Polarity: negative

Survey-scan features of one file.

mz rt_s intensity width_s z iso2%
451.070 495 4.3e4 15 - -
278.927 495 3.1e5 4 - -
238.979 495 1.3e5 4 - -
460.048 495 1.1e5 10 - -
279.029 496 1.2e5 7 - -
279.020 496 4.3e4 6 - -
457.070 496 4.1e4 13 - -
349.040 496 4.6e5 13 1 -
172.948 496 3.2e5 6 - -
541.063 496 2.1e5 4 - -
437.073 496 2.1e5 4 - -
300.066 496 1.7e5 4 - -
73.030 496 1.7e5 10 - -
326.073 496 1.5e5 4 - -
323.009 498 2.5e5 10 - -
465.068 498 4.4e4 9 - -
469.030 498 5.5e5 6 - -
308.068 498 5.4e5 9 - -
315.021 498 4.6e5 7 - -
429.075 498 3.3e5 7 - -
409.081 498 2.5e5 10 - -
423.078 498 2.1e5 4 - -
487.041 498 2.0e5 9 - -
361.959 498 1.9e5 10 - -
403.064 499 6.0e4 10 - -
346.119 499 4.4e5 6 - -
228.010 499 2.7e5 4 - -
392.066 499 2.3e5 10 - -
332.993 499 2.3e5 7 - -
424.064 499 2.1e5 6 - -
278.074 501 1.5e5 10 - -
278.926 501 3.7e5 9 1 -
279.029 501 2.4e5 5 - -
309.024 501 2.3e5 9 - -
278.180 501 1.8e5 7 - -
430.077 501 1.5e5 4 - -
287.039 502 6.2e4 19 - -
315.029 502 2.8e5 10 - -
279.083 502 2.3e5 9 - -
433.057 502 1.8e5 4 - -
233.031 502 1.8e5 4 - -
316.061 502 1.8e5 3 - -
347.026 503 1.4e5 6 - -
470.033 503 4.8e4 13 - -
189.005 504 4.6e5 10 - -
297.047 504 2.7e5 7 - -
283.265 504 1.6e5 7 - -
245.031 504 1.6e5 4 - -
310.079 504 1.3e5 4 - -
152.996 505 5.2e5 13 - -
303.034 505 3.7e5 6 - -
229.997 505 2.5e5 4 - -
224.941 505 1.7e5 3 - -
392.002 505 1.5e5 4 - -
367.051 505 1.4e5 4 - -
493.125 505 1.3e5 10 - -
664.121 506 4.2e4 15 - -
217.036 507 4.5e5 6 - -
441.035 507 4.2e5 8 - -
226.939 507 1.7e5 7 - -
304.037 507 1.3e5 4 - -
335.027 507 1.3e5 9 - -
306.019 508 4.2e4 7 - -
446.050 508 3.9e4 6 - -
249.026 508 3.7e5 16 - -
112.988 508 3.6e5 6 - -
316.037 508 1.8e5 24 - -
318.047 508 1.4e5 7 - -
359.024 508 1.3e5 4 - -
419.068 508 1.3e5 4 - -
358.041 509 4.1e4 13 - -
305.016 510 5.3e5 9 - -
244.023 510 3.1e5 11 - -
321.028 510 2.0e5 4 - -
334.059 510 1.8e5 17 - -
224.941 510 1.7e5 3 - -
442.038 510 1.6e5 7 - -
246.020 510 1.3e5 4 - -
594.114 510 1.3e5 15 - -
248.055 510 1.2e5 4 - -
344.032 510 1.2e5 4 - -
202.973 511 4.7e5 13 - -
114.020 511 4.4e5 30 - -
134.990 511 4.2e5 6 - -
246.058 511 3.4e5 4 - -
363.039 511 1.9e5 14 - -
366.069 511 1.7e5 12 - -
249.043 511 1.6e5 4 - -
319.068 511 1.3e5 15 - -
378.037 511 1.2e5 4 - -
374.998 511 1.2e5 4 - -
332.044 511 1.1e5 4 - -
318.037 511 1.1e5 4 - -
312.011 511 1.0e5 10 - -
241.219 511 9.6e4 4 - -
148.022 513 5.0e5 15 - -
322.047 513 3.9e5 15 - -
215.033 513 3.9e5 18 - -
320.063 513 3.5e5 13 - -
269.880 513 2.8e5 7 - -
299.022 513 1.9e5 7 - -
271.877 513 1.8e5 9 - -
298.026 513 1.4e5 4 - -
439.089 513 1.4e5 4 - -
297.023 513 1.3e5 4 - -
238.979 513 1.3e5 7 - -
331.044 513 1.0e5 4 - -
304.068 514 3.8e5 33 - -
423.040 514 1.6e5 7 - -
374.055 514 1.6e5 4 - -
285.026 514 1.2e5 4 - -
391.069 514 1.2e5 4 - -
329.063 514 1.2e5 4 - -
358.016 514 1.1e5 13 - -
345.028 516 4.2e5 6 - -
317.069 516 3.9e5 15 - -
371.048 516 3.3e5 15 - -
162.840 516 2.8e5 9 - -
222.992 516 2.6e5 6 - -
336.058 516 2.3e5 17 - -
74.025 516 2.1e5 31 - -
162.013 516 2.0e5 12 - -
367.016 516 1.5e5 8 - -
276.045 516 1.5e5 4 - -
333.028 516 1.5e5 4 - -
324.047 516 1.3e5 7 - -
283.264 516 1.3e5 6 - -
278.929 516 1.2e5 6 - -
319.049 516 1.1e5 4 - -
280.984 516 9.0e4 4 - -
145.033 517 5.4e5 10 - -
329.016 517 2.9e5 3 - -
295.013 517 2.3e5 10 - -
317.016 517 2.1e5 21 - -
258.062 517 1.7e5 4 - -
441.090 517 1.6e5 4 - -
274.058 517 1.1e5 14 - -
469.030 517 9.9e4 3 - -
278.088 517 9.6e4 4 - -
438.054 518 5.6e4 13 - -
134.046 519 4.8e5 13 - -
144.995 519 4.2e5 6 - -
390.037 519 1.6e5 11 - -
84.009 519 1.5e5 30 - -
293.176 519 1.3e5 8 - -
247.047 519 1.1e5 6 - -
338.073 519 8.8e4 5 - -
456.064 519 8.2e4 4 - -
427.055 519 8.1e4 3 - -
500.126 519 7.8e4 15 - -
350.044 519 7.7e4 4 - -
564.962 519 7.3e4 3 - -
254.971 519 7.0e4 7 - -
320.044 519 7.0e4 4 - -
391.034 520 4.9e5 14 1 -
130.023 520 4.5e5 47 - -
279.070 520 4.1e5 8 - -
179.020 520 3.8e5 19 - -
145.035 520 3.8e5 7 - -
336.047 520 3.7e5 17 - -
279.041 520 3.5e5 10 - -
319.032 520 3.1e5 19 - -
154.015 520 3.0e5 31 - -
325.042 520 2.3e5 9 - -
101.005 520 2.3e5 7 - -
305.033 520 1.8e5 22 - -
297.047 520 1.2e5 13 - -
353.073 520 1.2e5 4 - -
231.052 520 1.0e5 11 - -
405.086 520 1.0e5 9 - -
323.009 520 9.6e4 7 - -
244.047 520 8.2e4 6 - -
332.044 520 8.0e4 9 - -
421.080 520 7.9e4 6 - -
237.125 520 7.9e4 23 - -
288.976 520 7.3e4 4 - -
433.060 520 7.2e4 6 - -
326.066 520 6.6e4 4 - -
384.051 520 6.5e4 4 - -
279.038 521 4.5e5 11 1 -
307.032 521 3.0e5 12 1 -
278.934 521 1.2e5 11 - -
154.062 521 4.4e5 15 - -
242.081 521 4.0e5 14 - -
123.062 521 3.3e5 13 - -
271.068 521 2.5e5 12 - -
192.989 521 2.0e5 13 - -
143.036 521 1.3e5 19 - -
344.980 521 9.3e4 6 - -
341.020 521 8.9e4 9 - -
262.065 521 8.4e4 4 - -
278.042 521 8.3e4 9 - -
230.987 521 8.3e4 7 - -
279.083 521 8.2e4 4 - -
351.058 521 7.9e4 4 - -
276.073 521 7.5e4 6 - -
408.097 521 7.3e4 7 - -
263.059 521 6.9e4 7 - -
311.052 521 6.9e4 4 - -
331.070 521 6.8e4 10 - -
322.060 521 6.8e4 13 - -
438.095 521 6.2e4 7 - -
369.056 521 6.1e4 4 - -
278.180 521 5.7e4 7 - -
278.071 523 5.6e4 9 - -
145.022 523 3.1e5 6 - -
392.134 523 2.4e5 9 1 -
239.004 523 1.9e5 17 - -
391.002 523 1.8e5 12 1 -
157.051 523 1.8e5 24 - -
343.053 523 1.7e5 9 - -
160.026 523 1.6e5 27 - -
133.015 523 1.6e5 27 - -
130.999 523 1.4e5 28 - -
199.171 523 1.3e5 19 - -
113.036 523 1.3e5 22 - -
116.035 523 1.3e5 27 - -
91.022 523 1.3e5 25 - -
393.080 523 1.2e5 9 - -
247.030 523 1.1e5 4 - -
411.090 523 8.7e4 10 - -
278.926 523 7.8e4 11 - -
364.107 523 7.6e4 12 - -
319.100 523 7.5e4 10 - -
287.039 523 7.5e4 7 - -
419.048 523 6.4e4 12 - -
230.998 523 6.0e4 13 - -
391.090 523 5.3e4 4 - -
281.177 523 5.3e4 3 - -
403.122 523 5.1e4 4 - -
390.050 523 5.0e4 13 - -
316.061 523 5.0e4 7 - -
300.037 523 5.0e4 4 - -
259.011 523 5.0e4 4 - -
279.104 523 4.9e4 4 - -
306.037 523 4.2e4 6 - -
275.091 523 4.1e4 4 - -
280.181 523 4.0e4 3 - -
323.063 524 4.2e5 25 1 -
141.031 524 3.4e5 13 - -
344.079 524 1.6e5 11 - -
279.074 524 1.3e5 12 - -
402.119 524 1.1e5 14 - -
145.051 524 1.0e5 10 - -
369.014 524 8.3e4 23 - -
100.988 524 7.9e4 7 - -
243.084 524 6.8e4 6 - -
291.084 524 6.0e4 15 - -
244.986 524 5.9e4 10 - -
295.068 524 5.8e4 7 - -
238.008 524 5.6e4 4 - -
310.079 524 5.5e4 4 - -
230.031 524 5.3e4 3 - -
332.061 524 5.0e4 10 - -
351.003 524 5.0e4 10 - -
365.085 524 4.6e4 9 - -
237.062 524 4.5e4 6 - -
234.062 524 4.5e4 4 - -
277.038 524 4.1e4 4 - -
237.004 524 4.1e4 4 - -
294.983 524 4.0e4 3 - -
378.099 526 1.6e5 10 - -
318.097 526 5.2e5 13 - -
256.096 526 2.0e5 10 - -
293.050 526 1.5e5 11 - -
278.930 526 1.4e5 4 - -
197.023 526 1.4e5 12 - -
357.032 526 1.1e5 8 - -
172.950 526 6.4e4 7 - -
487.039 526 6.4e4 4 - -
143.002 526 6.1e4 6 - -
394.082 526 4.7e4 15 - -
401.110 526 4.5e4 13 - -
387.025 526 3.9e4 10 - -
145.009 527 5.5e5 6 - -
179.057 527 1.1e5 21 - -
135.020 527 1.1e5 6 - -
86.025 527 1.0e5 21 - -
367.070 527 1.0e5 21 - -
131.055 527 7.3e4 7 - -
156.031 527 7.0e4 9 - -
279.079 527 6.9e4 13 - -
518.138 527 3.8e4 7 - -
466.134 529 7.0e4 16 - -
92.048 529 2.5e5 12 - -
88.041 529 2.3e5 18 - -
135.037 529 2.2e5 16 - -
448.124 529 1.4e5 14 - -
177.041 529 1.2e5 25 - -
165.033 529 1.0e5 4 - -
215.057 529 9.5e4 18 - -
387.079 529 6.7e4 12 - -
435.096 529 5.1e4 16 - -
422.144 529 4.6e4 10 - -
434.096 529 4.4e4 4 - -
515.090 529 4.1e4 12 - -
341.073 530 1.6e5 15 1 -
343.035 530 1.1e5 9 - -
135.036 530 4.1e5 10 - -
166.055 530 2.9e5 18 - -
125.025 530 1.4e5 22 - -
348.075 530 1.3e5 15 - -
144.031 530 1.1e5 25 - -
111.020 530 1.0e5 10 - -
368.089 530 8.9e4 10 - -
100.988 530 8.3e4 15 - -
686.105 530 7.7e4 12 1 -
375.087 530 7.4e4 9 - -
336.063 530 7.4e4 10 - -
114.056 530 6.5e4 16 - -
338.063 530 5.9e4 7 - -
370.089 530 5.7e4 9 - -
421.013 530 5.3e4 4 - -
326.074 530 5.2e4 4 - -
335.061 530 4.8e4 3 - -
280.984 530 4.6e4 4 - -
340.089 530 4.5e4 3 - -
357.068 532 2.6e5 13 1 -
132.868 532 1.1e5 12 - -
331.556 532 1.0e5 7 - -
227.202 532 9.3e4 7 - -
345.068 532 8.3e4 6 - -
173.002 532 8.3e4 10 - -
155.035 532 7.1e4 12 - -
333.046 532 6.6e4 21 - -
585.172 532 5.3e4 7 - -
373.064 532 5.0e4 6 - -
234.062 532 4.5e4 6 - -
440.074 532 4.5e4 10 - -
294.983 532 3.9e4 6 - -
233.031 533 1.9e5 16 - -
384.080 533 4.6e4 13 - -
369.086 533 4.0e5 9 - -
337.059 533 3.7e5 13 - -
135.025 533 3.2e5 10 - -
354.058 533 1.9e5 22 - -
145.025 533 1.2e5 12 - -
312.066 533 1.1e5 8 - -
229.000 533 8.9e4 12 - -
222.992 533 8.6e4 6 - -
269.015 533 6.8e4 11 - -
294.084 533 6.2e4 13 - -
347.080 533 5.1e4 7 - -
259.047 533 5.0e4 15 - -
90.028 533 4.7e4 7 - -
353.090 533 4.5e4 7 - -
288.976 533 4.4e4 4 - -
412.092 533 4.3e4 4 - -
313.067 533 4.1e4 7 - -
309.039 533 3.9e4 4 - -
239.141 533 3.9e4 6 - -
383.065 534 5.3e5 13 1 -
380.065 534 1.2e5 15 - -
364.070 534 7.7e4 11 - -
413.076 534 6.2e4 15 - -
144.966 535 2.8e5 12 - -
167.045 535 2.3e5 18 - -
262.065 535 5.4e4 10 - -
217.030 535 5.0e4 9 - -
379.051 535 4.1e4 13 - -
199.806 536 1.5e5 13 - -
111.020 536 8.2e4 9 - -
100.004 536 8.2e4 16 - -
112.012 536 8.0e4 22 - -
256.237 536 7.5e4 13 - -
351.022 536 7.4e4 13 - -
152.036 536 5.7e4 13 - -
246.020 536 5.6e4 4 - -
183.007 536 5.2e4 6 - -
394.977 536 4.7e4 9 - -
237.004 536 4.4e4 9 - -
397.061 536 4.3e4 10 - -
377.073 536 4.2e4 10 - -
317.050 536 4.1e4 10 - -
353.038 537 8.5e4 23 - -
297.024 537 4.8e4 9 - -
294.994 537 4.7e4 9 - -
409.100 537 4.4e4 19 - -
110.025 538 5.0e5 30 - -
401.058 538 4.4e5 16 1 -
166.055 538 2.7e5 10 - -
76.970 538 2.3e5 33 - -
172.026 538 2.1e5 22 - -
95.980 538 1.3e5 21 - -
135.945 538 1.2e5 16 - -
80.965 538 1.2e5 22 - -
161.046 538 1.1e5 9 - -
142.015 538 1.0e5 16 - -
96.978 538 9.9e4 18 - -
427.055 538 9.4e4 12 - -
441.051 538 6.3e4 10 - -
229.036 538 6.3e4 6 - -
227.016 538 5.2e4 13 - -
217.036 538 4.6e4 6 - -
335.062 538 3.9e4 13 - -
381.033 539 1.3e5 15 - -
399.043 539 4.1e4 9 - -
352.070 539 4.2e5 23 1 -
144.968 539 3.1e5 7 - -
364.058 539 2.2e5 15 - -
